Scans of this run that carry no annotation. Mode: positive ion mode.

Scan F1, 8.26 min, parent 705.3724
m/z: 99.0698,117.0891,175.1354,195.1050,211.0243,229.1258,251.1327,309.2302,313.1858,361.1605,365.1367,447.2094,448.2032,476.2305,477.2402,543.4919,553.3649,573.2531,605.2985,650.2927,703.4020,703.5325
abundance: 446,726,706,426,340,400,360,340,466,586,999,433,326,593,340,513,386,333,466,486,333,999

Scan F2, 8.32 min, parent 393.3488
m/z: 81.0669,97.0554,117.0565,127.1044,133.1038,135.1105,139.1479,146.0589,185.1445,192.1940,213.1565,217.1964,221.1141,252.1830,253.1697,259.1238,269.2262,295.2261,309.2438,333.3071,337.0974,391.1982
abundance: 920,626,653,559,599,906,559,520,613,733,692,813,599,679,679,666,706,546,999,799,679,520

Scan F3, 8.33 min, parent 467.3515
m/z: 109.0988,166.0948,177.1222,199.1397,225.1649,233.1506,239.1580,293.0853,297.1957,340.2379,424.3435,431.3241,431.4357,448.3586,453.3071,465.2450,465.3271,465.3742
abundance: 618,368,171,855,526,999,434,460,197,736,658,684,329,658,316,316,723,565

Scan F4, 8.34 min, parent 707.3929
m/z: 101.0968,115.0744,117.0899,157.1219,175.1297,233.1700,291.2104,347.2316,349.2359,365.1301,384.2336,425.2684,425.3193,505.2861,521.1930,541.3907,577.2520,578.2680,651.3091,705.3964,705.4340,707.3950
abundance: 69,40,160,59,267,240,49,41,44,60,39,51,52,49,58,67,42,42,52,54,77,999

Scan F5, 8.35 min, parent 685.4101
m/z: 113.0582,177.0045,177.0229,222.9857,223.0148,249.0104,251.0118,259.0039,267.0231,294.9698,295.0038,295.9980,313.0312,314.0288,369.0865,425.1395,426.1226,481.1391,481.2159,482.2108,537.2589,611.3421
abundance: 235,154,251,172,376,704,174,160,235,297,999,267,229,259,166,757,164,170,394,202,196,212

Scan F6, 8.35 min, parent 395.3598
m/z: 93.0702,95.0842,111.1190,137.0945,143.0867,159.1196,161.1353,175.1509,186.1394,197.1279,199.1433,202.1741,245.1252,309.2400,337.1042,338.1060,378.3317,379.3136,393.1818,393.2904,393.3390,395.3642
abundance: 431,447,439,439,553,310,295,280,371,477,575,469,416,280,515,325,371,318,333,659,469,999

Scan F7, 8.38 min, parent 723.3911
m/z: 234.1637,295.2265,351.1625,368.2129,390.2511,415.3360,447.2633,447.3053,505.3425,506.3374,537.1820,563.3568,602.3568,611.2580,621.3062,621.4298,667.3269,668.3406,669.3158,721.3533,721.4285,723.3857
abundance: 45,45,44,41,39,50,42,42,44,58,51,41,39,101,46,61,188,68,43,50,49,999

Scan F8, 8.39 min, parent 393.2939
m/z: 91.0345,101.0486,107.0828,108.0940,114.1326,117.0727,133.1000,149.0234,150.0253,159.1006,167.0348,199.1547,221.8232,239.2514,249.2630,261.1275,279.1595,289.2923,293.2955,379.2754,391.2637,393.2931
abundance: 28,29,28,37,30,31,31,529,145,27,223,29,27,29,45,27,34,30,30,27,30,999

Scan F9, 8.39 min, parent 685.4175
m/z: 177.0150,221.0100,223.0212,230.9934,249.0014,250.0007,251.0172,267.0149,295.0104,296.0081,313.0179,323.0788,369.0870,425.1431,426.1471,481.2065,482.2090,509.2720,537.2295,537.2623,555.2711,611.3348
abundance: 187,342,239,160,859,74,79,441,999,125,507,86,207,570,74,305,204,129,136,205,136,159

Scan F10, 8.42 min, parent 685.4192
m/z: 177.0170,179.0298,205.0123,207.0267,221.0090,223.0258,225.0403,249.0058,251.0183,269.0256,295.0056,297.0240,313.0078,315.0303,369.0820,371.1023,427.1526,483.1887,483.2301,557.2465,557.2917,613.3671
abundance: 107,192,115,131,153,210,327,120,214,143,173,999,145,477,131,220,298,132,288,118,196,437

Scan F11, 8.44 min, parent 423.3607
m/z: 95.0879,107.0831,161.1316,163.1179,177.1220,180.9805,203.1387,205.1229,205.1975,217.1960,219.1475,219.1667,231.1695,245.1886,259.2435,269.1817,271.2522,273.2631,285.2132,327.2646,421.3505,423.3565
abundance: 216,216,275,223,242,285,200,242,233,200,226,350,213,314,213,210,298,265,282,999,370,802

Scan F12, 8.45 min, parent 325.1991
m/z: 95.0863,97.0972,98.1007,171.1142,203.1808,228.2145,305.3143,323.2740,325.1996
abundance: 123,167,107,107,84,74,78,54,999

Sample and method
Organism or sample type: Homo sapiens
Mass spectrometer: maXis
Material: skin swab
Method: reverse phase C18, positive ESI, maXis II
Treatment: decomposition of donor body outdoors
Extract: 80% methanol
Clinical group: deceased
Data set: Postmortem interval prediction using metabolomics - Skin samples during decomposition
